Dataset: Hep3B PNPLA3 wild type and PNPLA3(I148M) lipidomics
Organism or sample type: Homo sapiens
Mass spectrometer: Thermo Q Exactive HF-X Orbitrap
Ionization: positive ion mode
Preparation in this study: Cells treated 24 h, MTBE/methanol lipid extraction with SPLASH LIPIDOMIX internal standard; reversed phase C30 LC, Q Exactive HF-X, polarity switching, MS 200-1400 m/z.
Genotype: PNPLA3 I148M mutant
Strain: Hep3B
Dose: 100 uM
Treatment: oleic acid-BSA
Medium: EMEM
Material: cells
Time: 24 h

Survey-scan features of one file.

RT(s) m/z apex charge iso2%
1199 589.518 3.6e6 1 -
1199 1713.489 3.3e6 1 -
1200 943.714 4.6e6 1 -
1200 623.502 4.4e6 1 -
1200 1801.519 3.5e6 1 -
1200 1678.494 2.9e6 - -
1200 916.796 2.3e6 1 -
1200 893.698 2.1e6 - -
1200 944.826 1.8e6 1 -
1200 813.691 1.7e6 - -
1200 1651.474 1.7e6 - -
1200 1653.486 1.5e6 - -
1200 1835.510 1.3e6 - -
1201 962.816 6.8e6 1 55
1201 551.503 5.6e6 1 -
1201 901.725 5.5e6 1 -
1201 1689.489 3.3e6 1 67
1201 839.709 3.3e6 1 -
1201 1751.508 2.9e6 - -
1201 879.737 2.1e6 - -
1201 890.781 1.9e6 - -
1201 1663.476 1.6e6 1 -
1201 808.783 1.2e6 - -
1202 877.725 6.7e6 - -
1202 703.625 5.6e6 - -
1202 665.598 4.2e6 - -
1202 1451.059 1.7e6 - -
1202 1501.082 1.5e6 1 -
1202 725.687 1.4e6 - -
1202 979.771 1.3e6 - -
1203 865.725 4.8e6 1 -
1203 587.502 2.2e6 - -
1203 1703.503 1.9e6 1 -
1204 1768.538 4.1e6 1 -
1204 891.740 3.1e6 1 -
1204 881.700 1.6e6 - -
1204 700.606 1.5e6 - -
1204 540.448 1.2e6 - -
1205 971.745 3.6e6 1 -
1205 1794.556 3.6e6 1 -
